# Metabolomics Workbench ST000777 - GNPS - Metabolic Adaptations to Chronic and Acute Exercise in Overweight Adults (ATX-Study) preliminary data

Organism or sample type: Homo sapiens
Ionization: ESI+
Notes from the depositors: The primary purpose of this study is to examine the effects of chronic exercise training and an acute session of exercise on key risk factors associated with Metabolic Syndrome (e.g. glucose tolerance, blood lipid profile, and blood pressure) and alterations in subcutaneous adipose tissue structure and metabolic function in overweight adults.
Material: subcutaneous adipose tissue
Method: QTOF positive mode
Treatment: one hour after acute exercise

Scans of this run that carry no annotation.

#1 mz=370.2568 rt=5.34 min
mass         Rel. Int. %
88.112       20
131.031      4
173.127      3
267.026      10
309.920      15
310.194      7
325.140      8
353.350      12
370.260      100

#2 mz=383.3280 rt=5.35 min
mass         Rel. Int. %
88.114       5
112.922      2
130.933      4
133.103      2
205.201      2
218.944      10
240.992      3
263.065      2
271.147      4
278.956      2
322.957      3
322.990      15
323.229      4
331.337      3
339.000      7
349.351      4
366.375      52
383.328      100

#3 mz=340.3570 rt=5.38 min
mass         Rel. Int. %
57.077       5
73.029       4
73.037       1
85.103       2
88.114       1
97.065       1
102.091      1
102.123      2
103.135      2
113.131      3
211.101      20
219.046      2
255.137      2
340.358      100

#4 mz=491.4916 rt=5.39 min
mass         Rel. Int. %
58.066       1
83.088       5
100.113      30
101.116      11
418.416      10
474.469      1
491.489      100

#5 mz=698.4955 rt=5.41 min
mass         Rel. Int. %
119.084      4
413.324      9
519.394      4
533.387      11
638.160      4
653.440      17
653.456      3
698.497      100

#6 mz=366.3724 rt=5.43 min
mass         Rel. Int. %
88.114       43
100.113      4
201.046      11
279.094      100
282.150      4
283.169      3
314.927      3
349.293      5
349.341      5
366.376      38

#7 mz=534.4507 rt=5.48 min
mass         Rel. Int. %
88.074       4
88.114       44
123.117      1
397.031      14
461.415      18
475.298      11
517.223      12
534.453      100

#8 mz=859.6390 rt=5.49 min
mass         Rel. Int. %
411.951      3
413.266      100
469.326      23
469.366      10
519.494      9
533.492      3
859.646      36

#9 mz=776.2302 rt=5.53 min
mass         Rel. Int. %
207.029      3
223.064      7
266.999      9
281.054      19
297.081      5
339.288      4
340.292      3
341.019      17
355.070      33
371.098      37
389.114      4
415.030      4
429.087      22
445.120      23
503.121      13
519.132      6
741.184      13
776.229      100

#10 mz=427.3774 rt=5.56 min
mass         Rel. Int. %
100.119      6
139.110      18
165.089      5
185.118      37
203.129      3
297.241      14
315.259      24
427.373      100

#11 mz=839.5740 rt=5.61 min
mass         Rel. Int. %
579.534      100
822.547      12
839.572      15

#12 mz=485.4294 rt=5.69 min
mass         Rel. Int. %
88.109       73
260.949      100
425.325      32
467.342      33

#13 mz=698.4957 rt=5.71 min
mass         Rel. Int. %
105.069      4
413.326      17
547.406      6
653.430      26
698.505      100

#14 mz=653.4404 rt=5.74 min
mass         Rel. Int. %
105.068      8
105.076      2
119.081      2
532.504      12
653.431      100

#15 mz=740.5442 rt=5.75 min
mass         Rel. Int. %
88.113       17
146.982      10
350.340      4
535.521      7
556.507      24
557.511      100
599.494      10
680.490      8
681.507      85

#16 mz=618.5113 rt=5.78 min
mass         Rel. Int. %
88.115       7
341.300      5
341.319      9
559.178      23
618.510      100

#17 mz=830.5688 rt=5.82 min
mass         Rel. Int. %
184.069      13
726.570      3
830.561      100

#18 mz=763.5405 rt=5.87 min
mass         Rel. Int. %
184.075      3
577.521      15
578.520      100
725.550      5

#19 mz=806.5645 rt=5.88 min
mass         Rel. Int. %
184.074      18
806.570      100

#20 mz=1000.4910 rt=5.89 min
mass         Rel. Int. %
86.096       1
130.157      1
132.080      1
132.138      26
713.291      1
751.306      4
791.339      2
869.371      16
983.451      2
1000.505     100

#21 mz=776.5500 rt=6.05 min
mass         Rel. Int. %
184.074      6
386.294      6
589.667      2
591.352      2
591.373      1
591.534      68
593.450      2
616.178      7
617.184      8
716.430      2
716.464      2
717.597      2
718.550      2
718.598      15
776.551      100

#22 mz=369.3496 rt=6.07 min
mass         Rel. Int. %
88.113       7
310.181      17
327.076      4
352.246      4
369.352      100

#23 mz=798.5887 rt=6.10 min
mass         Rel. Int. %
149.024      22
167.032      3
184.072      5
261.154      4
279.160      9
391.285      100
408.314      7
739.473      2
740.543      12
740.574      24

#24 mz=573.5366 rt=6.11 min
mass         Rel. Int. %
123.116      2
207.183      1
378.272      3
434.400      2
453.179      1
487.221      1
500.450      7
573.535      100

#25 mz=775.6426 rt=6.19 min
mass         Rel. Int. %
184.072      23
717.588      100
775.642      16

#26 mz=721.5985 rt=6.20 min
mass         Rel. Int. %
125.001      1
184.073      15
185.076      10
186.079      11
187.080      3
721.599      100

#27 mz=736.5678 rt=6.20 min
mass         Rel. Int. %
184.071      3
346.013      1
516.527      6
707.018      13
736.562      100

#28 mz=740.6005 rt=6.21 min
mass         Rel. Int. %
184.074      28
556.503      11
557.508      58
599.501      15
680.498      11
681.504      100

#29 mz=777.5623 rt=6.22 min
mass         Rel. Int. %
184.072      13
185.075      5
458.232      3
592.543      4
616.165      4
718.570      3
718.605      44
719.599      100
739.590      4
747.547      12
777.573      5

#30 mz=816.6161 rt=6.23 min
mass         Rel. Int. %
184.073      15
459.254      2
518.314      2
630.552      3
631.561      9
697.465      4
717.592      2
757.479      4
758.569      100
